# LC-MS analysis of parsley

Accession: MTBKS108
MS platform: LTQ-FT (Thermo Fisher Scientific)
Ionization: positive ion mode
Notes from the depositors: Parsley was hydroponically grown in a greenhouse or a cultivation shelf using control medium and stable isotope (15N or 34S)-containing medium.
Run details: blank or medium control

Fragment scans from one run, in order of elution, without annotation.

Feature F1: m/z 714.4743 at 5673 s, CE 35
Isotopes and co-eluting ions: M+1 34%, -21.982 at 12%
        m/e Intensity %
   330.1102       59.86
   366.7714       53.61
   511.9130       64.70
   551.6490       55.91
   645.9940       49.93
   661.3279      100.00
   665.3864       90.77
   695.6750       63.43
   696.8381       86.91
   697.9766       57.71

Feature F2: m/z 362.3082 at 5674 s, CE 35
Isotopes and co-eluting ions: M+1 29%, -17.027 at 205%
        m/e Intensity %
   193.0775       11.33
   208.9269       10.13
   292.1289       11.57
   305.2643       23.27
   320.2831       11.80
   326.9830       11.66
   331.0006       28.34
   344.2397      100.00
   345.0397       32.42
   353.3836       15.76

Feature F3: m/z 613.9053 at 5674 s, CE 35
        m/e Intensity %
   293.2623       22.72
   365.3363       22.63
   367.2320       41.87
   499.2670       26.29
   525.2365       42.43
   537.4262       21.96
   546.2872       26.61
   567.4175       21.70
   595.4097      100.00
   596.5043       45.68

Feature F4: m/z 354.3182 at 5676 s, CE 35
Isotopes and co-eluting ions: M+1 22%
        m/e Intensity %
   295.2254        4.64
   312.7552        5.74
   331.1439       18.79
   336.2630      100.00

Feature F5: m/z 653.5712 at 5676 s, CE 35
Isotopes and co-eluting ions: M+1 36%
        m/e Intensity %
   201.1341        7.18
   383.3088       26.27
   397.3090        6.49
   465.4316        8.95
   565.2507        7.53
   579.2632        9.14
   593.4520       15.19
   595.4212        6.25
   599.4739        6.54
   635.5497      100.00

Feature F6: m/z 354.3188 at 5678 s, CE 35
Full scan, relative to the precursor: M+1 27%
        m/e Intensity %
   295.3157        7.52
   313.1748       80.62
   331.0003       23.23
   336.2968      100.00

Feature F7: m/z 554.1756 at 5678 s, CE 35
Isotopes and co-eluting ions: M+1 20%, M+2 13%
        m/e Intensity %
   309.2307       26.61
   407.3582       22.11
   421.0667       25.71
   423.2814       27.64
   463.3796       26.22
   493.3920      100.00
   494.3662       26.37
   495.5120       49.85
   535.4416       70.80
   536.3645       67.24

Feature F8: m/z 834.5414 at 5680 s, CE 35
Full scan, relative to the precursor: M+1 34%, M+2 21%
        m/e Intensity %
   313.3440       49.88
   335.3535       22.94
   539.4233       33.20
   561.3098       32.30
   573.5700       81.74
   591.2380      100.00
   781.3594       19.41
   799.2427       44.04
   816.8542       87.35
   817.5756       60.25

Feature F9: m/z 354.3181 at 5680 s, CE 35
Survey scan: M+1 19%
        m/e Intensity %
   266.1628        4.30
   313.1618       61.18
   331.0865       19.42
   336.3154      100.00

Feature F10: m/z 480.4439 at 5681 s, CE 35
        m/e Intensity %
   271.1273       12.39
   339.0815       13.23
   341.3957       12.71
   390.7719       12.02
   392.1234       28.54
   419.4537       16.82
   423.4316       24.91
   443.8357       16.02
   462.4783      100.00
   463.4503       46.34

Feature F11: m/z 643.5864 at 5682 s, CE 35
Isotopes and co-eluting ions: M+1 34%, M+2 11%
        m/e Intensity %
   281.0300       18.42
   354.3788       15.80
   428.4341       57.86
   514.2848       17.04
   570.3032       17.83
   572.2858       23.22
   586.5761       30.52
   607.8264       15.62
   626.4985      100.00
   627.3491       39.23

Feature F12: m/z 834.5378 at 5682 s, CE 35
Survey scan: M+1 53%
        m/e Intensity %
   317.1868       12.79
   335.3204       30.30
   539.0638       24.21
   561.3458       21.40
   573.4113       52.54
   591.2545       45.63
   745.2026       19.02
   799.3602       23.94
   816.3709       11.16
   817.2476      100.00

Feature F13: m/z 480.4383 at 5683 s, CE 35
        m/e Intensity %
   308.3495       17.99
   337.0896       14.12
   393.3430       34.30
   419.1258       21.47
   420.2730       45.34
   422.3402       39.45
   434.4160       23.36
   445.0890       17.05
   462.3807      100.00
   463.5279       54.59

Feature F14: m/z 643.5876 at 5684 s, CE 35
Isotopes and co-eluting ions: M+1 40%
        m/e Intensity %
   351.2684       29.93
   471.5519       21.86
   491.0406       21.86
   557.5657       26.15
   591.4132       34.47
   601.1035       39.55
   608.4073       23.93
   609.2219       76.86
   626.4303       71.44
   627.4687      100.00

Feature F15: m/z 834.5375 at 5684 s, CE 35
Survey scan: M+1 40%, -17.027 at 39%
        m/e Intensity %
   313.2134       58.01
   335.2422       42.65
   538.8538       17.19
   539.4697       23.96
   561.2543       48.85
   573.5574      100.00
   591.2996       74.17
   798.7535       17.03
   816.6763       29.61
   817.4390       79.74

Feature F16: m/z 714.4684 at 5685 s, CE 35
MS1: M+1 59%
        m/e Intensity %
   282.8517       28.03
   295.2250       40.82
   311.0156       30.37
   353.2264       31.74
   600.4463       46.51
   661.3329       32.67
   669.6630       36.87
   695.7145       42.70
   696.7018      100.00
   697.6920       89.40

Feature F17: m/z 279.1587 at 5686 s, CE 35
        m/e Intensity %
   123.9148        8.19
   148.9709       21.00
   204.8471      100.00
   221.1652        6.49
   234.9464        5.45
   237.1045        5.97
   243.1064        4.20
   261.2519       16.67

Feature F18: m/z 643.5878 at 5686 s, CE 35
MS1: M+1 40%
        m/e Intensity %
   303.1960       21.98
   326.9832       20.59
   367.3071       21.36
   442.1680       22.39
   585.2125       21.06
   601.6473       21.56
   608.1906       30.05
   609.2608       41.33
   626.3864      100.00
   627.3328       95.17

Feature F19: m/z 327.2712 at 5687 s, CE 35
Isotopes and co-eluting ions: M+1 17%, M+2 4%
        m/e Intensity %
   174.9994        7.64
   181.1349        6.49
   183.1238        6.94
   239.0437        7.71
   249.1721        8.01
   251.2682        9.65
   252.8671       15.20
   255.1244       24.30
   293.0870        7.45
   311.1359      100.00

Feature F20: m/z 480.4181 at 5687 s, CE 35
        m/e Intensity %
   320.0373       21.20
   352.1508       37.13
   418.2460       24.44
   420.0951       30.37
   421.1891       22.55
   423.4038       21.96
   433.4327       21.47
   440.0631       21.48
   462.4741      100.00
   463.1982       57.23

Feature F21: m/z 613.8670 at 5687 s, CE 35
        m/e Intensity %
   323.3542       23.10
   351.2839       34.91
   424.9439       42.09
   441.4218       41.19
   451.3176       24.91
   481.1921       25.15
   525.3259       31.20
   553.2893       42.82
   595.5801      100.00
   596.5189       60.74

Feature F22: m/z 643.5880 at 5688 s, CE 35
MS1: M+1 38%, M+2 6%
        m/e Intensity %
   329.1110       34.01
   335.3740       32.98
   337.3283       44.68
   419.3399       32.74
   555.5965       40.77
   569.4525       44.09
   583.1288       32.40
   585.7506       58.01
   590.0733       36.04
   625.4479      100.00

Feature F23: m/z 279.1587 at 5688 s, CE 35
        m/e Intensity %
   109.9931        8.09
   148.9711       17.61
   181.0644        4.53
   204.8175      100.00
   221.2084       13.29
   233.1434        4.93
   235.1020        4.61
   243.1880        6.04
   261.0966       28.00
   270.0667        4.33

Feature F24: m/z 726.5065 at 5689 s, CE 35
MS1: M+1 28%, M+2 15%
        m/e Intensity %
   204.8992       15.04
   522.6797       17.92
   597.3133       69.68
   645.2705       14.86
   647.5494       14.83
   666.2938       17.54
   667.9599       15.37
   672.5121       21.45
   707.4299       17.75
   708.7713      100.00

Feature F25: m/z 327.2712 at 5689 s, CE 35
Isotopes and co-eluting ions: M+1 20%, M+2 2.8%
        m/e Intensity %
   181.0395        7.63
   183.0391       11.76
   197.2192        7.64
   250.9921       14.25
   252.9681       11.95
   255.1041       24.76
   283.1340        5.85
   293.2002        6.65
   297.1804        7.78
   311.2690      100.00

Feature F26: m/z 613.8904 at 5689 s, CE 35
        m/e Intensity %
   251.1796       15.58
   351.2365       29.30
   383.2461       15.62
   399.1793       20.03
   407.2056       20.13
   553.3506       58.64
   555.0014       19.76
   577.4401       26.17
   595.3104       71.83
   596.4109      100.00

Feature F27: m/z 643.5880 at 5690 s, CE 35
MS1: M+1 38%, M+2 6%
        m/e Intensity %
   253.1261       13.49
   309.1284       12.12
   372.1662       14.60
   527.4383       17.10
   555.2698       15.15
   569.3361       39.58
   585.5511       17.59
   607.2923       14.65
   625.4167      100.00
   626.4758       15.42

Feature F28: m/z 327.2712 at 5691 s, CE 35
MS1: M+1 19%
        m/e Intensity %
   136.9506        7.01
   183.0186       13.75
   229.2216        6.62
   249.2156        7.64
   250.7684        8.20
   252.8902       13.53
   255.1784       26.34
   283.2050        5.11
   292.9873        7.31
   311.2043      100.00

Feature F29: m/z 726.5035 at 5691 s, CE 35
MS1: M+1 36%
        m/e Intensity %
   333.2533       27.03
   349.2888       26.61
   596.5612       20.83
   597.4563      100.00
   652.4016       38.96
   671.8000       19.82
   673.0341       23.25
   695.3984       32.84
   708.4954       58.69
   709.2497       55.18

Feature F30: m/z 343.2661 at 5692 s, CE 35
        m/e Intensity %
   255.0743        4.32
   307.2862        6.14
   325.2726      100.00

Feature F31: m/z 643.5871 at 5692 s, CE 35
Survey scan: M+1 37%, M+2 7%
        m/e Intensity %
   265.1554       30.91
   381.3038       43.07
   457.0526       22.73
   529.2698       29.64
   569.2581       32.10
   583.5634       51.76
   585.5869       37.79
   599.4904       36.38
   607.3687       68.55
   625.7168      100.00

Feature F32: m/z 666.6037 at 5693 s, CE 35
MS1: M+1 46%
        m/e Intensity %
   349.2727       26.32
   369.3139       27.29
   375.9098       26.07
   390.9496       39.79
   435.6552       46.56
   524.3067       33.84
   537.2172       29.30
   579.4452       30.15
   607.4246       31.01
   649.4802      100.00

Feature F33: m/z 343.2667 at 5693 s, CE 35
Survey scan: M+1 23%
        m/e Intensity %
   249.2433        4.01
   307.2932        5.50
   325.3232      100.00

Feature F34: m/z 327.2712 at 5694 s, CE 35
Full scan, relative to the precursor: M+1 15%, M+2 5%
        m/e Intensity %
   228.0275        4.81
   250.2764        4.80
   282.2203        4.27
   297.2096        4.18
   310.1441      100.00
   311.1449        4.23

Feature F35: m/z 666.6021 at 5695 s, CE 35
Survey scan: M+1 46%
        m/e Intensity %
   311.3306       36.82
   351.3461       22.56
   421.3979       25.46
   532.5862       22.61
   537.2270       24.79
   593.5308       38.72
   607.4318       87.16
   609.4329       29.96
   621.4724       31.67
   649.4563      100.00

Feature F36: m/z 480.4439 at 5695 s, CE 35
        m/e Intensity %
   294.7087       19.46
   309.1954       15.89
   392.2782       40.67
   420.4400       20.86
   421.3589       51.37
   422.3419       21.48
   423.4280       28.42
   462.5318      100.00
   463.3620       52.34
   472.3943       24.60

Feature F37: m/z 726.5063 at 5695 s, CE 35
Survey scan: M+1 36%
        m/e Intensity %
   495.5176       49.85
   554.4121       44.90
   597.5947       96.39
   659.5975       48.19
   681.2337       72.66
   690.9787       51.61
   706.4073       49.12
   707.5359       65.82
   708.5150       67.19
   709.2499      100.00

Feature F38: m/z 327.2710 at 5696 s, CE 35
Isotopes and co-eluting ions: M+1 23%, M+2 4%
        m/e Intensity %
   214.0473        5.17
   228.2195        4.76
   250.2630        6.64
   282.1751        5.07
   297.1031        4.10
   310.2229      100.00

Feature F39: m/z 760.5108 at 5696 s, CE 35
        m/e Intensity %
   464.4609       59.03
   503.3832       76.03
   537.1726       57.81
   605.7722       67.38
   614.6997       56.20
   639.4299       64.89
   701.6537       86.04
   714.1440       95.70
   716.3263       86.91
   742.2672      100.00

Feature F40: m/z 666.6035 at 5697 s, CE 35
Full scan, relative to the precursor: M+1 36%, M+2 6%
        m/e Intensity %
   311.3669       21.94
   314.9432       16.05
   494.3247       19.13
   571.9288       28.39
   606.4733       22.68
   610.5479       18.24
   627.6526       18.53
   630.8967       17.54
   648.3422      100.00
   649.4061       26.15

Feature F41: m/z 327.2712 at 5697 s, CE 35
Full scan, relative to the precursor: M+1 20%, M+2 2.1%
        m/e Intensity %
   128.9523        5.08
   214.1029        4.16
   250.1804        6.58
   281.9766        5.95
   292.1844        4.71
   310.1817      100.00

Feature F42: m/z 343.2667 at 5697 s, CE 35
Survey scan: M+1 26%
        m/e Intensity %
   109.0904        4.93
   123.0776        5.45
   255.2261        7.20
   307.2992        9.74
   324.7486       34.86
   325.3698      100.00
   326.3802        4.50

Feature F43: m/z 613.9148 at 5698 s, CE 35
        m/e Intensity %
   335.0541       70.85
   339.6885       33.86
   381.3325       43.58
   399.3195       40.14
   425.1479       81.45
   465.3502       34.38
   553.2717       68.26
   578.2756       34.55
   595.4290      100.00
   596.2651       59.08

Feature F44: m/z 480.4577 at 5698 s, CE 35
        m/e Intensity %
   392.3504       20.37
   393.2750       26.56
   420.4071       33.35
   421.2870       40.92
   422.2222       22.31
   434.9050       15.33
   437.2309       34.06
   462.3139      100.00
   463.1270       68.26
   464.2599       15.58

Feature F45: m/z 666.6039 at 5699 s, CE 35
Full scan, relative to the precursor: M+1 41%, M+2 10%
        m/e Intensity %
   311.2884       52.10
   335.2061       23.02
   465.5263       24.96
   604.9417       23.08
   606.0878       39.31
   608.6270       40.67
   630.6636       28.12
   648.3806      100.00
   649.1197       25.12
   649.7520       22.39

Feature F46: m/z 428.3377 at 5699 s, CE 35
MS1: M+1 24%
        m/e Intensity %
   154.9332       28.47
   296.2745       30.30
   354.1310       42.07
   365.1132       29.86
   368.4121       51.32
   379.1459       36.23
   397.3591       33.25
   409.7158       31.79
   410.3629      100.00
   411.2719       33.03

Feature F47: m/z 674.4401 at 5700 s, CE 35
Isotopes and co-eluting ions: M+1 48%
        m/e Intensity %
   324.2862       17.64
   337.3231       35.57
   471.0344       24.18
   585.5444       26.76
   614.5168       38.23
   621.5167       22.94
   630.0339       22.25
   655.5986       59.91
   656.5558      100.00
   657.5789       28.08

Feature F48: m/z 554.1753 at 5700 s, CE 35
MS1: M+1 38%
        m/e Intensity %
   321.2852       31.62
   323.1766       29.37
   451.3521       52.44
   465.4197       35.82
   479.3140       38.13
   493.3389       76.51
   494.3480       28.64
   523.3321       34.40
   535.2865      100.00
   536.4464       73.93

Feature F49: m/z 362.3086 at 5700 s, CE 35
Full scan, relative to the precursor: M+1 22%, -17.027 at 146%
        m/e Intensity %
   195.2314        6.27
   243.2115       12.32
   304.1678       11.90
   312.9204       17.66
   317.1554       10.63
   318.2844       14.49
   331.0515       21.29
   342.9560        8.14
   344.3643      100.00
   345.1734       48.63

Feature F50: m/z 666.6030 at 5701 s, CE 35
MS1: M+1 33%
        m/e Intensity %
   311.3265      100.00
   346.8519       29.83
   548.4249       60.50
   576.9255       30.86
   592.2904       70.36
   606.4230       87.30
   608.5317       34.59
   617.3846       33.52
   648.2980       80.13
   649.5210       83.35

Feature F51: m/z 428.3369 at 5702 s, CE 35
        m/e Intensity %
   266.1399       16.14
   341.3410       14.99
   368.2491       20.61
   382.2462       23.00
   387.0197       19.86
   393.8065       18.53
   397.4624       17.69
   409.6693       14.32
   410.3590      100.00
   411.1845       44.51

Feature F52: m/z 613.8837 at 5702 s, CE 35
        m/e Intensity %
   295.2972       29.27
   309.3210       27.64
   367.2558       26.93
   425.0905       26.37
   525.4162       61.47
   539.1025       42.31
   553.2833       62.94
   578.2169       28.08
   595.3998      100.00
   596.2101       34.96

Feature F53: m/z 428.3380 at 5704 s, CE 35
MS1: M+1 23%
        m/e Intensity %
   209.0774       15.26
   296.2264       20.84
   298.1212       14.82
   360.9467       16.41
   368.2618       44.95
   379.3505       22.94
   394.3287       16.28
   396.7779       64.99
   410.2423      100.00
   411.2664       24.68

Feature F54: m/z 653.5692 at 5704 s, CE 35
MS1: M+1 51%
        m/e Intensity %
   367.2096       10.66
   383.3007       31.52
   401.3875        9.25
   409.1498        8.28
   421.3340        7.39
   423.3330        8.05
   479.2706        7.54
   565.5644        9.01
   593.4326       10.97
   635.3532      100.00

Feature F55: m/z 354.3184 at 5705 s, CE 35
        m/e Intensity %
   295.2864        8.39
   313.2061       78.12
   331.1321       29.05
   336.3510      100.00

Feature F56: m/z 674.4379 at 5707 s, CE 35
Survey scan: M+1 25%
        m/e Intensity %
   473.0723       27.34
   585.6816       36.38
   607.0113       32.52
   613.5025       44.53
   614.4992       33.01
   615.5483       45.61
   616.3715       27.91
   655.7104       62.06
   656.4293      100.00
   657.1461       72.61

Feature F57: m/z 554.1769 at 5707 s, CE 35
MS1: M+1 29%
        m/e Intensity %
   351.1956       34.33
   371.1509       23.74
   381.3449       21.57
   449.5291       26.20
   493.1690       29.69
   496.3731       27.49
   517.2918       20.46
   519.2542       29.86
   535.3362      100.00
   536.3980       81.05

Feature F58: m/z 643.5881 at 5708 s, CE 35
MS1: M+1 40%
        m/e Intensity %
   353.1558       36.69
   453.3165       36.47
   519.5245       34.74
   557.5804       38.26
   577.1706       39.33
   590.7783       37.30
   595.0136       41.72
   609.3569       54.35
   626.4356      100.00
   627.5224       81.79

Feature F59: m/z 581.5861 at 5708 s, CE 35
        m/e Intensity %
   395.0911       35.23
   407.2912       39.09
   435.4420       20.59
   449.3347       26.51
   451.2800       31.01
   493.4290       24.30
   521.2927       71.04
   523.1918       20.51
   563.4037      100.00
   564.3416       23.85

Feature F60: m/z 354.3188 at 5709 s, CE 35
        m/e Intensity %
   313.1758       54.79
   331.1447       22.20
   336.3624      100.00

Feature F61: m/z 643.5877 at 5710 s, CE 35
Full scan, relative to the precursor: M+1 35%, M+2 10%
        m/e Intensity %
   309.6966       40.94
   397.2289       28.59
   479.1654       41.67
   501.4713       30.57
   586.5016       43.43
   603.0644       42.33
   608.5851       55.03
   609.3592       51.37
   626.1480       44.63
   627.1554      100.00

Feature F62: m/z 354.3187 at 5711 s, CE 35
        m/e Intensity %
   242.1248        4.01
   313.2432       53.86
   331.0371       18.32
   336.2399      100.00

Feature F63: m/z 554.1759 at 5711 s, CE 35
        m/e Intensity %
   280.2170       21.14
   293.2538       30.15
   365.3373       29.79
   465.4684       27.81
   493.4180       43.14
   495.3531       22.72
   517.2809       25.51
   535.3696      100.00
   536.2665       53.56
   537.1968       21.62

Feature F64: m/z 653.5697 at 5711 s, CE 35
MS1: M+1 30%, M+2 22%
        m/e Intensity %
   309.2480       11.33
   383.2590       31.35
   401.2679       10.15
   433.4485       10.03
   465.3079        9.99
   495.2286        9.55
   525.4452        8.80
   593.5650       17.13
   595.3105       12.02
   635.4797      100.00

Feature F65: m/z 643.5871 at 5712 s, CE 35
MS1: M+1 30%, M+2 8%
        m/e Intensity %
   225.2597       20.30
   415.6828       27.34
   453.2038       23.73
   549.3538       38.38
   570.5968       36.28
   582.8538       26.20
   587.3893       19.95
   594.9181       44.78
   626.4700      100.00
   627.5427       63.18

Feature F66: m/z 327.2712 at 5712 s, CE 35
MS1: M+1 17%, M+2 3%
        m/e Intensity %
   136.9835       13.85
   181.0182        9.86
   183.0302        7.45
   197.0565        6.93
   229.1390        7.04
   251.0324        9.92
   252.9077       19.10
   255.1335       23.56
   297.1442        6.44
   311.2554      100.00

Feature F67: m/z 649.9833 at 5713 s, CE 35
        m/e Intensity %
   519.2669       26.90
   537.4568       16.80
   575.2993       26.00
   587.4273       23.55
   589.4847       54.00
   591.4273       49.27
   593.3588       54.83
   603.7805       17.81
   631.5075      100.00
   632.5552       50.78

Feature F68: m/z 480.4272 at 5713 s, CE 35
        m/e Intensity %
   263.2388       18.86
   280.2591       13.54
   323.2573       13.90
   393.1823       22.72
   420.3585       38.99
   421.3206       14.01
   423.2755       31.57
   434.2855       25.81
   462.4048      100.00
   463.3714       44.56

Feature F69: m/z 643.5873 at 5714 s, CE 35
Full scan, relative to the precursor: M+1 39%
        m/e Intensity %
   281.1215       27.05
   325.1299       24.17
   392.7692       22.33
   453.3137       20.59
   555.2479       32.35
   569.2525       28.39
   583.3230       59.18
   599.4608       41.82
   625.4119      100.00
   626.2347       31.45

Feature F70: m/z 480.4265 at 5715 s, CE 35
        m/e Intensity %
   335.3625       68.36
   378.0742       46.41
   418.3922       58.20
   419.4201       47.95
   420.3728       61.67
   421.3738       42.58
   443.8516       39.16
   448.9486       34.45
   462.2924      100.00
   463.2140       46.66

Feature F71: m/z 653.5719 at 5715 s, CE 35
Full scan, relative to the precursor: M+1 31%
        m/e Intensity %
   383.2627       32.93
   389.2123       11.60
   495.5380       13.75
   507.3726       15.67
   521.4907       11.70
   565.4307       15.10
   579.3048       22.20
   593.4305       43.48
   634.9841       54.39
   635.6175      100.00

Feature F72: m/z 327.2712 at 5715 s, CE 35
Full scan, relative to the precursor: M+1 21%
        m/e Intensity %
   136.9617        7.05
   181.2090        6.17
   183.0721        6.97
   197.0535        5.74
   250.7870        7.84
   253.0979       10.27
   255.1342       18.51
   293.0827        6.78
   297.2662        5.86
   311.1401      100.00

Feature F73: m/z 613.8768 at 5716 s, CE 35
        m/e Intensity %
   307.0522       26.15
   367.0804       37.08
   423.0469       24.62
   425.0906       40.16
   441.3797       27.76
   483.1622       32.01
   525.1124       36.72
   577.2568       26.98
   594.7322       23.23
   595.3458      100.00

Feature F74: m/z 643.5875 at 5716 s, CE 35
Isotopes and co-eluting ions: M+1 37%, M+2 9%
        m/e Intensity %
   353.2764       25.90
   469.3004       18.84
   495.2650       19.52
   513.0915       22.24
   569.2683       39.06
   583.3466       20.32
   585.5892       34.25
   590.1287       37.50
   625.4107      100.00
   626.4226       18.75

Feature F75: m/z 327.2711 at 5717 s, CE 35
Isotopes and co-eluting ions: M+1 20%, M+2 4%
        m/e Intensity %
   137.0161        5.99
   181.1865        6.41
   183.0305       11.18
   215.2292        8.60
   229.2498        8.61
   250.9690       12.78
   252.9565       17.63
   255.1567       19.90
   297.2579        7.86
   311.2111      100.00

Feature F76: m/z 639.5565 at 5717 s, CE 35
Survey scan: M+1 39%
        m/e Intensity %
   311.3191       32.59
   351.1509       24.66
   371.1989       25.63
   387.1678       23.18
   389.2000       76.42
   393.2736       21.30
   407.0419       36.50
   551.2767       23.18
   579.5002       30.59
   621.3799      100.00

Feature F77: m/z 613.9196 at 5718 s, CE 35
        m/e Intensity %
   195.0877       24.74
   383.1307       25.95
   425.2849       35.64
   483.3931       54.49
   525.5501       33.15
   553.2703       32.71
   555.3806       28.74
   577.9905       93.99
   595.4129      100.00
   596.3071       71.48

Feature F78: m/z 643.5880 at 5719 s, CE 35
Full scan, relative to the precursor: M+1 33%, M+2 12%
        m/e Intensity %
   383.2906       41.99
   397.1602       32.47
   453.2855       51.07
   511.3715       56.74
   569.2720       31.88
   585.5755       36.50
   597.4604       51.17
   608.3480       53.66
   625.0043       81.98
   625.7980      100.00

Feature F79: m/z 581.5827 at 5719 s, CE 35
        m/e Intensity %
   337.1611       20.63
   393.3076       23.28
   449.4476       25.05
   493.4002       46.24
   507.1714       30.18
   521.1860       89.16
   523.4819       20.02
   535.4801       20.48
   545.5843       21.12
   563.3773      100.00

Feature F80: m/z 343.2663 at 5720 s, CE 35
        m/e Intensity %
   255.1812        6.59
   307.0820        6.05
   325.3054      100.00

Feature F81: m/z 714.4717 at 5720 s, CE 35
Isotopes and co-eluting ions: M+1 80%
        m/e Intensity %
   402.8563       47.17
   440.4298       37.65
   612.8712       59.91
   653.7215       38.13
   654.5655       45.70
   657.0470       39.82
   695.3662       42.14
   696.3160       92.04
   696.9461      100.00
   697.7630       59.03

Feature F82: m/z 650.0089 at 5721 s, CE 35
        m/e Intensity %
   405.3806       14.15
   491.1830       14.11
   517.3156       14.87
   561.2399       20.28
   575.4761       13.98
   589.4791       44.70
   593.1437       22.51
   603.5121       14.78
   631.4227      100.00
   632.2768       41.92

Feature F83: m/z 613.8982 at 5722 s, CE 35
        m/e Intensity %
   324.3222       22.74
   351.1126       22.83
   383.2953       21.50
   481.2419       27.95
   483.2650       25.15
   554.6202       23.02
   555.4203       23.27
   591.1583       21.36
   595.3528      100.00
   596.2244       55.47

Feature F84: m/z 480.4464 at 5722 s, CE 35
        m/e Intensity %
   164.0745       13.20
   363.9233       10.46
   381.0566       15.23
   418.7042       17.96
   420.3865       38.18
   421.4514       13.26
   434.2552       13.17
   444.1197       12.37
   462.2951      100.00
   463.3069       66.75

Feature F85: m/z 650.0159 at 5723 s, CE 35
        m/e Intensity %
   461.1906       15.26
   537.2107       17.03
   575.3719       13.75
   589.4789       44.09
   590.4516       12.32
   591.3386       17.37
   593.4654       63.43
   594.5848       18.82
   631.4324      100.00
   632.4612       45.29

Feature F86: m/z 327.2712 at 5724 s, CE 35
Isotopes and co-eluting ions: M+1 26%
        m/e Intensity %
   128.9903        4.13
   250.3090        7.17
   282.2599        4.37
   297.1650        4.62
   310.2293      100.00

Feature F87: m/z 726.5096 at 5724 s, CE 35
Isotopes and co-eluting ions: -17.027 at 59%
        m/e Intensity %
   305.1910       17.55
   475.3884       17.66
   477.2142       29.98
   597.3997       85.40
   649.4532       17.03
   666.5349       24.33
   680.2187       21.95
   707.5883       21.07
   708.6016      100.00
   709.3267       51.81

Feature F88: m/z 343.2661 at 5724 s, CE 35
        m/e Intensity %
   255.0195       10.74
   307.3019        8.09
   324.2985        7.67
   325.2297      100.00

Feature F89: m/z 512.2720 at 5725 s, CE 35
        m/e Intensity %
   352.4291       19.64
   405.0256       29.35
   424.3129       44.38
   434.3834       21.91
   452.1668       70.17
   454.3770       24.43
   457.8714       27.10
   493.0292       18.84
   494.2469      100.00
   495.1553       24.87

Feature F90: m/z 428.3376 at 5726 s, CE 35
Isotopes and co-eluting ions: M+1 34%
        m/e Intensity %
   255.9512       13.01
   296.2948       23.30
   305.1275        8.51
   368.1473       20.09
   379.1175       33.08
   392.0415       11.16
   393.3122       28.59
   397.0043       14.06
   410.2925      100.00
   411.3842       23.32

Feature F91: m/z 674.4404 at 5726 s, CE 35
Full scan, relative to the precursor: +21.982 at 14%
        m/e Intensity %
   511.8612       35.13
   573.6784       30.42
   586.7702       37.89
   610.6418       28.96
   614.4467       59.81
   625.4310       25.93
   639.2512       43.43
   642.8928       34.57
   655.6981      100.00
   656.7487       53.12

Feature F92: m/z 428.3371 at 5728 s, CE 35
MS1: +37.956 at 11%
        m/e Intensity %
   141.0923       23.67
   296.2937       45.53
   324.3861       43.12
   379.2859       25.71
   382.1321       30.44
   383.0248       31.96
   392.8346       20.75
   397.2243       17.07
   410.2868      100.00
   411.0564       19.20

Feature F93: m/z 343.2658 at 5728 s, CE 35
        m/e Intensity %
   325.2302      100.00

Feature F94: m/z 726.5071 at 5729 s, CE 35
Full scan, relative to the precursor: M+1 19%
        m/e Intensity %
   392.2609       17.22
   483.6903       20.07
   531.2247       17.05
   597.5591      100.00
   646.2303       13.96
   666.3276       15.72
   667.6240       25.22
   708.4211       75.98
   709.2733       70.46
   710.1075       21.56

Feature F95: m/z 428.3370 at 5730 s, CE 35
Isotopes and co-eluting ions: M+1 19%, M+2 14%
        m/e Intensity %
   149.1757       18.12
   168.9386       22.39
   171.0245       16.75
   195.8977       16.52
   254.8894       18.69
   324.7917       30.15
   340.0894       24.69
   379.4103       63.53
   410.2679      100.00
   411.2869       29.91

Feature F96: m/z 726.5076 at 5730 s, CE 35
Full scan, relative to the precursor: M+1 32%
        m/e Intensity %
   336.0501       30.62
   403.3510       26.90
   597.5464       96.00
   639.3139       28.42
   673.2892       35.67
   684.4695       27.61
   690.3260       29.15
   707.6708       25.85
   708.3918      100.00
   709.3537       83.40

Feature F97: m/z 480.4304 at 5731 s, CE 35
        m/e Intensity %
   309.1102       10.70
   392.3333       13.84
   420.2918       15.95
   422.2387       19.35
   431.0556       11.65
   433.7453       29.98
   434.4451       16.44
   436.4778       24.71
   449.2403       22.52
   462.7079      100.00

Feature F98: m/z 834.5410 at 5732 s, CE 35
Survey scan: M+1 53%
        m/e Intensity %
   335.3505       55.81
   353.2346       13.44
   539.3694       41.36
   561.2658       18.20
   573.4337       81.93
   590.8098       29.59
   591.4437       62.35
   798.9817       17.99
   799.6371       24.27
   817.1938      100.00

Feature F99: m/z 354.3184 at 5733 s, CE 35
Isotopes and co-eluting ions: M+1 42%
        m/e Intensity %
   295.3435        6.51
   312.7658        7.59
   330.9910       21.94
   336.2918      100.00
   337.0560        6.02

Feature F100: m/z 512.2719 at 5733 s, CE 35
        m/e Intensity %
   210.2132       40.97
   338.2924       36.67
   352.2476       36.08
   410.3287       44.29
   449.9291       66.46
   454.2417       33.81
   476.2130       65.19
   480.8696       45.41
   494.4949       72.51
   495.2863      100.00

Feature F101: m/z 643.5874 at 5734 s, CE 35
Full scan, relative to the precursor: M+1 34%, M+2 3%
        m/e Intensity %
   367.3165       29.17
   470.1663       30.27
   513.0536       27.93
   514.3481       28.74
   584.3900       34.40
   608.4025       40.67
   609.4085       58.06
   621.3864       28.69
   626.2167      100.00
   627.4434       35.69

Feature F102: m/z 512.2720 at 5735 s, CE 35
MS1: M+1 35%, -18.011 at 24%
        m/e Intensity %
   310.1919       31.20
   422.4199       29.15
   438.4084       67.58
   452.1174       32.13
   454.3903       36.43
   463.4528       36.43
   467.2841       32.62
   493.9186      100.00
   494.5660       32.84
   495.3414       47.09

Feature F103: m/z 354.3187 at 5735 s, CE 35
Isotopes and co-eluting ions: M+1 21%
        m/e Intensity %
   313.2112       69.92
   330.9978       23.58
   336.2394      100.00
   337.1944        4.50

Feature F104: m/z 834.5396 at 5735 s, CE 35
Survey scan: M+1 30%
        m/e Intensity %
   313.3255       66.75
   335.3854       44.46
   539.3794       41.53
   561.1083       58.40
   573.5302      100.00
   591.4177       73.14
   774.5298       28.52
   799.4695       98.14
   816.7211       75.00
   817.5816       67.87

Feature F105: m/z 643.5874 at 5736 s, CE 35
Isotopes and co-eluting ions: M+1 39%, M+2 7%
        m/e Intensity %
   252.9839       37.30
   427.3336       29.71
   489.1670       29.25
   500.1509       30.62
   511.0792       27.73
   584.5945       55.42
   590.9855       56.49
   608.8467       35.03
   609.4899       53.81
   627.1107      100.00

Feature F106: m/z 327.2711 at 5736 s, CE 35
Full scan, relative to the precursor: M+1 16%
        m/e Intensity %
   228.2436        4.07
   250.2641        6.27
   310.1719      100.00
   311.1624        4.58

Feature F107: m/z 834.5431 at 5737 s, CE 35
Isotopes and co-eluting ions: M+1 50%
        m/e Intensity %
   313.3034       29.30
   317.3577       13.23
   335.2812       11.06
   539.3224       46.53
   561.1205       25.17
   573.5585       64.26
   591.3047       57.96
   798.6105       12.41
   799.3686       37.82
   817.2319      100.00

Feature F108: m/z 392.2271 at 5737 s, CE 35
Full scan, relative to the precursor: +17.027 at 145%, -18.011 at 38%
        m/e Intensity %
   123.1571       30.20
   300.3354       17.72
   304.1972       20.18
   334.1249       37.23
   344.2133       25.56
   346.4157       21.53
   357.2354       21.15
   373.3954       18.38
   374.2793      100.00
   375.1439       18.71

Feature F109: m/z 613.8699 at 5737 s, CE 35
        m/e Intensity %
   351.2585       29.27
   367.3917       31.40
   381.1997       25.39
   425.3588       33.89
   483.1781       30.69
   523.2973       36.52
   539.3635       34.72
   553.3288       28.59
   595.2787      100.00
   596.4272       70.56

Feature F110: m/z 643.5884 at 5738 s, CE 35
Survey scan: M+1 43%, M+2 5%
        m/e Intensity %
   321.2015       22.22
   372.9713       23.54
   489.6713       31.30
   584.5615       24.46
   586.6260       31.69
   595.2633       39.11
   608.3235       35.79
   626.2814       44.02
   626.9730      100.00
   627.7561       70.70

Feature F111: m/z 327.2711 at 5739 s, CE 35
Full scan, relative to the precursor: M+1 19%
        m/e Intensity %
   183.0974        6.35
   197.0664        4.56
   215.1916        6.37
   239.0881        4.08
   251.0249        6.11
   253.0324       20.23
   255.0661       20.51
   293.2897        4.86
   297.0679        4.70
   311.2209      100.00

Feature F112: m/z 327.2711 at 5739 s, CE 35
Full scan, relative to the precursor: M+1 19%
        m/e Intensity %
   228.0988        5.44
   250.1662        8.30
   282.1832        6.90
   292.3462        6.18
   310.1877      100.00

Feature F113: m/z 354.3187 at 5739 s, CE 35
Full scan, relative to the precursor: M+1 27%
        m/e Intensity %
   295.1581        5.43
   313.2524       55.57
   326.4043        4.99
   331.0306       19.27
   336.2509      100.00
   337.2485        4.26

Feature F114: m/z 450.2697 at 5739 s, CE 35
        m/e Intensity %
   224.2341       12.43
   226.2248       10.30
   281.1534       11.01
   360.4463        9.05
   376.3369        9.04
   387.9809       10.03
   391.3656       27.05
   392.4601       21.94
   393.3716       17.04
   432.2845      100.00

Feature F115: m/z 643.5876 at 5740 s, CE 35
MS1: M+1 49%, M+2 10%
        m/e Intensity %
   237.1569       28.88
   395.3798       18.70
   488.8983       18.62
   555.1946       30.15
   576.4296       17.14
   583.2598       37.30
   585.7031       25.32
   599.4559       26.32
   607.4000       23.60
   625.4026      100.00

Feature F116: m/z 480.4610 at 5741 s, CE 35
        m/e Intensity %
   295.1024       29.32
   379.2930       16.04
   386.3195       14.04
   392.4308       12.71
   420.3813       35.69
   421.2870       26.22
   422.2109       29.76
   434.2547       17.93
   462.3914      100.00
   463.2903       32.81

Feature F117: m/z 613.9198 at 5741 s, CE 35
        m/e Intensity %
   425.2205       37.70
   525.5350       46.09
   539.0324       45.34
   553.5352       53.17
   555.1312       40.55
   569.1430       30.64
   578.4316       36.79
   581.6186       41.26
   595.5071      100.00
   596.3154       51.56

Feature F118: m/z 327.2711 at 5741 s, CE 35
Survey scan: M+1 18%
        m/e Intensity %
   181.1965        6.81
   182.9966        4.89
   197.0757        6.59
   237.2236        6.29
   250.9807        9.59
   252.9624       14.70
   255.1524       16.46
   268.9432        4.70
   283.1587        5.26
   311.2250      100.00
